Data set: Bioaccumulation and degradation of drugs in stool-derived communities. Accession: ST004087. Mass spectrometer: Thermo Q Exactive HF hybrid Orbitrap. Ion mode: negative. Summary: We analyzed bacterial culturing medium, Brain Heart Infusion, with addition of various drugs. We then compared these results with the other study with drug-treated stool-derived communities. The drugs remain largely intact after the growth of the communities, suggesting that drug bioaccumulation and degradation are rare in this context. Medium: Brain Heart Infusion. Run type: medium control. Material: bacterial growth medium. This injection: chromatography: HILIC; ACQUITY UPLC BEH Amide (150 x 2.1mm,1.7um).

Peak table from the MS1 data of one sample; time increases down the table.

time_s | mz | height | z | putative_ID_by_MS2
25 | 203.002 | 8.3e7 | 1 | C7H7O5S-
25 | 203.997 | 1.5e7 | - |
25 | 317.034 | 6.2e6 | 1 |
25 | 109.040 | 4.6e6 | - | C5H5N2O-
25 | 65.014 | 3.6e6 | - |
25 | 95.024 | 2.6e6 | - |
25 | 277.002 | 2.3e6 | 1 |
25 | 146.035 | 2.0e6 | - |
25 | 106.040 | 2.0e6 | - |
25 | 92.025 | 1.5e6 | - |
26 | 192.981 | 5.7e6 | 1 | C5H5O6S-
26 | 165.978 | 2.6e6 | - |
26 | 138.019 | 2.1e6 | - |
26 | 270.992 | 1.9e6 | - |
26 | 204.981 | 2.5e7 | 1 |
26 | 112.985 | 1.8e7 | - |
26 | 202.018 | 7.2e6 | 1 | C7H8NO4S-
26 | 227.997 | 5.6e6 | 1 | C8H6NO5S-
26 | 155.071 | 3.1e6 | 1 | C8H11O3-
26 | 207.066 | 2.0e6 | - | C11H11O4-
26 | 309.171 | 1.9e6 | 1 |
26 | 247.028 | 1.8e6 | - |
26 | 107.024 | 1.6e6 | - |
27 | 339.265 | 3.4e6 | 1 |
27 | 213.981 | 2.2e6 | - |
27 | 234.992 | 1.6e6 | - |
27 | 153.091 | 1.6e6 | - |
27 | 176.986 | 1.6e6 | - |
27 | 233.012 | 1.0e7 | 1 | C8H9O6S-
27 | 246.992 | 8.5e6 | 1 | C8H7O7S-
27 | 193.050 | 5.5e6 | - | C10H9O4-
27 | 191.071 | 2.3e6 | - |
27 | 325.039 | 1.9e6 | 1 |
27 | 329.034 | 1.9e6 | 1 |
28 | 141.055 | 1.1e7 | 1 | C7H9O3-
28 | 183.102 | 1.5e6 | 1 |
28 | 188.002 | 7.2e7 | 1 | C6H6NO4S-
28 | 139.076 | 1.2e7 | 1 |
28 | 126.904 | 8.7e6 | - |
28 | 415.034 | 4.7e6 | - |
